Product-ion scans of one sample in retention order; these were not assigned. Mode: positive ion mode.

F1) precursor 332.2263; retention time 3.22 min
strong (>30%): 86.102 123.049 132.108 149.065 173.133 175.079 233.155
medium (5-30%): 72.088 74.066 110.076 120.086 127.090 128.112 136.066 137.064 163.081 185.169 187.148

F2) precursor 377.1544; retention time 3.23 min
strong (>30%): 243.092
medium (5-30%): 172.091 200.085 216.080 244.094
weak (<5%): 84.087 86.103 99.050 110.076 120.085 129.107 130.091 173.094 175.088 198.070 217.085 245.098 359.138

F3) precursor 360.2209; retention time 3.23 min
strong (>30%): 72.088 86.103 102.059 120.086 132.108 197.133 201.128 243.138 247.116
medium (5-30%): 84.050 110.077 116.077 146.064 147.119 158.101 189.106 198.137 229.120

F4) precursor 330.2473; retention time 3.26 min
strong (>30%): 72.087 86.102 185.169
medium (5-30%): 70.072 84.087 110.076 120.085 169.139 186.174 213.164 231.174 233.152 268.133
weak (<5%): 87.107 118.091 130.071 159.094 197.133

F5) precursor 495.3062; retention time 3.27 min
strong (>30%): 495.299
medium (5-30%): 112.117 155.123 225.095 421.215 452.257 466.273 467.276 478.273
weak (<5%): 100.081 110.077 129.143 223.159 253.090 350.178 422.218 453.260 479.277

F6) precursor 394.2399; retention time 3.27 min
strong (>30%): 86.102 110.077 120.086 136.081 185.169 216.092
medium (5-30%): 72.087 129.107 130.091 146.066 147.117 169.137 201.127 213.092 240.092 244.170 267.112 300.110

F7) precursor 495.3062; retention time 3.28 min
strong (>30%): 495.300
medium (5-30%): 112.118 155.123 225.095 350.178 421.216 452.258 466.273 467.277 478.273
weak (<5%): 100.081 129.144 229.206 253.090 271.100 422.218 453.261 479.276

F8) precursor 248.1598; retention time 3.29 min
strong (>30%): 155.123 225.095
medium (5-30%): 84.086 91.060 103.060 104.066 107.055 112.117 113.076 119.054 120.062 131.054 179.090 182.077 197.101 207.084 210.072 226.098

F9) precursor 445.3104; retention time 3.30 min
strong (>30%): 86.102 120.086 136.080 185.170 215.143 229.159
medium (5-30%): 70.072 110.077 132.106 141.108 175.124 183.118 186.129 187.113 200.144 213.093 213.165 235.111

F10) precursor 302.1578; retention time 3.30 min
strong (>30%): 132.086 159.096
medium (5-30%): 84.087 86.103 110.077 114.060 116.076 120.086 130.071 136.081 142.071 144.085 160.100 170.065 231.124
weak (<5%): 70.071 130.091 143.123

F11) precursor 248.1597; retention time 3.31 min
strong (>30%): 155.123 225.095
medium (5-30%): 84.087 91.060 103.059 104.067 107.054 112.117 113.076 119.054 120.062 131.054 182.076 197.100 207.085 210.071 211.077 226.098

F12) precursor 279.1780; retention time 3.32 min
strong (>30%): 86.102 120.085
medium (5-30%): 69.077 121.090 159.097 166.091 170.065 191.076
weak (<5%): 87.105 103.059 107.054 110.077 129.107 130.070 131.055 142.069 163.081 167.113

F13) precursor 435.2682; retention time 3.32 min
strong (>30%): 70.071 72.087 86.102 120.086 129.108 130.092 136.081 147.117 173.132 185.170 199.111 204.138 215.142 227.107 318.179 329.185
medium (5-30%): 301.154 431.266

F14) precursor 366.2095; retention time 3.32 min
strong (>30%): 72.087 86.102 110.076 120.086 128.112 136.081 159.097 166.091 173.133
medium (5-30%): 84.085 107.056 130.092 132.086 166.067 206.121 253.096 267.136 364.261

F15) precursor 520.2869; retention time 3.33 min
strong (>30%): 197.133 214.159 279.138
medium (5-30%): 70.072 86.102 120.085 129.071 136.081 159.096 166.092 169.137 196.149 201.128 215.144 230.120 242.155 272.178 280.141

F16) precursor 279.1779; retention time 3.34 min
strong (>30%): 86.102 120.085
medium (5-30%): 69.076 107.055 110.077 121.088 130.071 166.090 191.074
weak (<5%): 84.086 87.105 103.058 131.055 159.095 163.080 170.066 183.089 277.194

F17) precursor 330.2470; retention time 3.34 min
strong (>30%): 72.087 86.103 171.154
medium (5-30%): 84.087 110.076 120.085 128.112 130.070 130.091 132.107 136.082 172.155 173.133 185.168 199.148 231.175 268.098 271.203

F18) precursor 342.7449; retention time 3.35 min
strong (>30%): 86.102 116.076 142.127 187.148 199.184 244.169
medium (5-30%): 70.072 84.087 87.107 110.076 120.086 127.092 129.107 130.090 136.083 147.118 227.178 301.183

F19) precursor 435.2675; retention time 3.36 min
strong (>30%): 86.102 89.065 110.078 120.086 129.108 133.093 187.148 227.107
medium (5-30%): 70.070 84.087 102.060 130.092 136.081 143.121 173.132 199.111 204.138 215.142

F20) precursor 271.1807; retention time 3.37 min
strong (>30%): 107.054 112.118 150.072 155.123 191.074
medium (5-30%): 84.086 108.058 113.076 121.069 134.077 135.049 148.056 151.079 163.080 165.096 192.079 206.123 229.206

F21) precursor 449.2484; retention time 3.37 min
strong (>30%): 86.102 143.123 279.137
medium (5-30%): 70.072 72.087 84.050 110.078 120.086 130.055 136.081 159.093 166.092 175.123 182.085 200.144 280.140
weak (<5%): 129.108 171.118

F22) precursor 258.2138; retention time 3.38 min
strong (>30%): 222.189 240.200 258.210
medium (5-30%): 223.193 241.203
weak (<5%): 70.071 81.076 84.085 95.093 105.076 109.106 110.075 123.121 130.069 132.086 140.113 159.095 242.209

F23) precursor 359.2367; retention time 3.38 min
strong (>30%): 86.102 141.107 166.090 183.117 187.111 200.144 212.096 229.122 246.149
medium (5-30%): 87.060 120.086 132.107 138.096 155.123 201.129 211.112 228.138 229.159

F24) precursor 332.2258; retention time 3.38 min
strong (>30%): 86.102 173.133
medium (5-30%): 72.087 84.086 110.077 120.086 121.070 123.051 128.112 130.070 136.082 149.065 159.096 171.153 174.134
weak (<5%): 87.062 130.090 155.122

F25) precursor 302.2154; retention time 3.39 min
strong (>30%): 86.102 143.123
medium (5-30%): 132.107 171.118 189.128
weak (<5%): 69.076 84.086 87.105 102.096 110.076 120.086 121.068 133.109 144.126 159.096 195.014 218.159 245.086

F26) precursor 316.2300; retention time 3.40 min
strong (>30%): 86.102 157.138
medium (5-30%): 84.087 87.106 109.106 110.076 120.086 146.066 188.072
weak (<5%): 128.075 132.087 136.081 156.084 158.122 166.068 170.063 185.134 287.119

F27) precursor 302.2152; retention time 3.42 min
strong (>30%): 86.102 143.122
medium (5-30%): 107.053 110.076 120.085 132.106 189.127 218.158
weak (<5%): 69.075 84.088 87.104 102.097 123.122 129.107 144.125 171.117 202.113 216.126

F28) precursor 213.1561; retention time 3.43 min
strong (>30%): 93.075 135.121
medium (5-30%): 79.060 83.055 91.059 107.091 133.105 136.125
weak (<5%): 81.076 94.079 95.055 97.070 105.049 105.076 121.070 149.138 151.116 195.096

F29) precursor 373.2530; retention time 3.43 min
strong (>30%): 86.102 131.123 132.106 197.132 242.153 243.138
medium (5-30%): 83.067 84.050 101.076 120.085 129.071 152.112 169.139 196.149 214.158 215.144 260.164 315.174

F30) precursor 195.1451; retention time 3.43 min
strong (>30%): 93.075 135.121
medium (5-30%): 77.045 79.060 81.075 83.056 91.060 105.050 105.074 107.054 107.091 118.048 133.071 133.106 135.049 135.085 136.125 137.065

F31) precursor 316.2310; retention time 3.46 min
strong (>30%): 86.102 132.107 157.138
medium (5-30%): 87.105 110.076 120.086 185.134 203.144
weak (<5%): 70.072 109.106 130.090 133.110 144.085 147.121 175.119 188.072 241.199 269.111

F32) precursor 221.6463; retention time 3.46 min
strong (>30%): 107.054 162.060
medium (5-30%): 108.058 134.065 144.049 206.121
weak (<5%): 72.088 77.045 95.055 100.080 103.059 105.050 116.055 121.069 148.044 149.064 163.062 207.126

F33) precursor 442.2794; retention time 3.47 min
strong (>30%): 206.122
medium (5-30%): 72.087 107.054 205.138 207.125 220.137 276.210 277.195 294.221 425.246
weak (<5%): 112.117 149.064 221.140 223.148 278.198 295.224 424.261 426.250

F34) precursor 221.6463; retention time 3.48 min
strong (>30%): 107.054 162.059
medium (5-30%): 108.057 116.054 121.069 134.064 144.049 148.044 163.063 206.121
weak (<5%): 72.087 91.060 100.081 105.050 106.070 145.052 149.065 207.124

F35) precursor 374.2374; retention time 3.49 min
strong (>30%): 86.102 120.086 132.107 136.080 197.132 215.143 243.138
medium (5-30%): 84.051 87.105 102.061 116.076 119.053 147.118 187.112 215.107 225.128 233.167 242.154

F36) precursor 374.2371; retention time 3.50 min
strong (>30%): 86.102 120.086 136.081 197.132 215.143 243.138
medium (5-30%): 84.050 84.087 91.060 102.060 116.075 119.054 130.091 132.107 147.117 187.112 215.107 233.169

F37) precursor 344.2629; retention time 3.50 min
strong (>30%): 86.102 185.169
medium (5-30%): 70.072 72.087 132.106 183.153 186.174 187.149 229.160 245.188
weak (<5%): 84.087 110.076 120.086 129.108 211.148 213.165 215.143 233.153

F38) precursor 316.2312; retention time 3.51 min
strong (>30%): 86.102 144.086 157.138 159.097 179.076 245.140
medium (5-30%): 70.071 84.085 110.077 130.069 132.086 137.064 146.067 151.080 170.064 188.075 209.088 225.081

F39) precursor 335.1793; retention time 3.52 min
strong (>30%): 70.071 86.102 120.086 166.092 175.044 207.069
medium (5-30%): 84.087 110.077 112.092 136.080 138.097 143.122 144.086 147.047 175.126 177.105 223.113 228.053

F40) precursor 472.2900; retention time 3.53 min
strong (>30%): 206.122 236.132 472.283
medium (5-30%): 72.087 107.054 137.064 205.138 207.125 220.137 235.148 237.136 276.211 277.195 294.221 306.221 307.206 324.232 455.257

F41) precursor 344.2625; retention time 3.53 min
strong (>30%): 86.102 185.169 229.158
medium (5-30%): 70.071 72.087 87.106 110.077 120.087 132.107 166.064 183.153 187.148 204.067 213.165 237.139 245.190
weak (<5%): 209.144 233.152

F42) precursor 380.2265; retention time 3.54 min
strong (>30%): 187.148
medium (5-30%): 86.102 101.076 120.086 142.128 143.123 188.152
weak (<5%): 70.072 74.066 110.077 112.091 124.118 126.133 166.091 169.138 215.143 253.171 279.139

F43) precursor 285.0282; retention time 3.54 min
strong (>30%): 92.055 108.050 156.016
medium (5-30%): 110.064 120.061 130.021 157.020
weak (<5%): 65.045 80.055 93.058 105.075 109.053 120.086 132.018 152.022 158.012 184.078 219.047

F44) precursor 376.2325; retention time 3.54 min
strong (>30%): 86.102 116.076 120.086 187.148 197.132 215.143 243.138
medium (5-30%): 84.050 102.060 110.077 132.107 136.081 142.127 233.170 244.142 263.142 274.196 289.204

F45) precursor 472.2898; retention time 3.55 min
strong (>30%): 206.121 236.132 472.283
medium (5-30%): 72.087 107.054 137.064 205.137 207.125 220.137 235.148 237.135 276.210 277.195 294.220 306.221 307.206 324.232 455.257

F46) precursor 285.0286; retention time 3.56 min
strong (>30%): 92.055 108.050 156.016
medium (5-30%): 110.064 130.021 157.019
weak (<5%): 65.046 80.055 93.058 107.055 109.053 119.055 120.060 132.019 147.120 152.023 158.012 184.079

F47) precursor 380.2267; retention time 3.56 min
strong (>30%): 86.102 187.148
medium (5-30%): 74.067 101.076 110.076 120.085 136.080 142.127 143.125 166.091 188.152 253.169 267.138
weak (<5%): 84.088 167.094 169.140 215.143 221.132

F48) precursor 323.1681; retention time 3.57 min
strong (>30%): 136.080 164.075
medium (5-30%): 124.081 165.078 182.085
weak (<5%): 84.085 86.102 96.087 110.077 120.085 125.082 137.064 137.084 138.095 150.132 159.091 183.089 245.130

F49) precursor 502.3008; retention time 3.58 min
strong (>30%): 236.132
medium (5-30%): 137.064 235.147 237.135 250.147 253.158 306.221 307.205 324.231 485.265
weak (<5%): 72.087 86.102 110.076 120.086 179.074 279.137 308.209 325.233

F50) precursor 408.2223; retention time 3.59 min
strong (>30%): 86.102 110.076 120.086 166.090 215.143 231.117 277.122
medium (5-30%): 84.049 102.061 129.108 136.080 159.097 187.149 243.136 278.127 293.083 333.154 334.158

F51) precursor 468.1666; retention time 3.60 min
strong (>30%): 206.122 236.132 455.256
medium (5-30%): 86.102 107.054 110.077 120.086 136.080 137.064 159.096 173.097 188.076 235.149 250.148 277.195 307.204 324.233 352.075

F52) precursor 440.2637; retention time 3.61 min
strong (>30%): 147.049 204.106 206.122 277.195 294.221
medium (5-30%): 86.102 107.055 120.085 132.071 148.052 203.121 205.137 207.124 220.136 223.149 274.196 276.210 425.245

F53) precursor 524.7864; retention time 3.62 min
strong (>30%): 86.102 120.086 129.107 136.080 157.102 175.123 201.128 435.273
medium (5-30%): 72.087 84.051 102.061 110.077 226.085 229.121 230.079 233.167 288.207 359.122

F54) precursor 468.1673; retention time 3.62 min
strong (>30%): 86.102 120.086 206.122 236.132 455.255
medium (5-30%): 107.055 110.076 116.074 136.080 137.064 159.096 161.098 173.133 177.059 189.093 201.127 229.158 250.148

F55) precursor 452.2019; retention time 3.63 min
strong (>30%): 120.086 159.117 187.112 239.180 299.186
medium (5-30%): 86.102 110.077 126.096 146.086 166.092 180.106 197.132 206.123 215.130 240.182 260.061 265.157 273.171

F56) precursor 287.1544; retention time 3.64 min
strong (>30%): 215.130
medium (5-30%): 84.087 92.054 107.055 108.049 110.073 120.057 120.087 130.071 156.016 158.066 159.098 159.121 216.131 285.164
weak (<5%): 121.105 136.084 214.103

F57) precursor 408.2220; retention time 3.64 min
strong (>30%): 86.103 102.061 120.085 166.090 215.143 231.117 277.122
medium (5-30%): 84.050 110.077 121.087 147.119 167.094 170.122 197.133 216.145 232.120 243.136 249.125

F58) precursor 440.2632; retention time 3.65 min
strong (>30%): 147.049 204.106 206.121 292.206
medium (5-30%): 86.102 119.053 120.086 148.051 201.060 205.109 215.144 221.134 275.178 277.194 293.209 294.221 323.096 438.241

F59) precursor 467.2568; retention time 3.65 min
strong (>30%): 86.102 120.086 173.133 196.149 197.133 201.126 214.158 229.159
medium (5-30%): 70.071 72.087 136.080 141.069 143.122 159.085 161.096 166.092 206.121 279.174

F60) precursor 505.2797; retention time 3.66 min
strong (>30%): 120.086 229.159 236.132
medium (5-30%): 70.072 86.102 110.076 132.107 137.065 230.162 237.136 249.128 250.146 277.122 279.137 485.268 486.272 502.294 503.297

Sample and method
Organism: Mus musculus
Acquired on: impact
Material: feces
Extract: 50% methanol
Infection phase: post
Health: Chagas disease (infected)
Latitude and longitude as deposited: 32.84 N, 117.26 W
Treatment: Trypanosoma cruzi infection (CL+Luc)
Time: day 7 post-infection
Method: LC-MS C18 positive ESI, maXis Impact
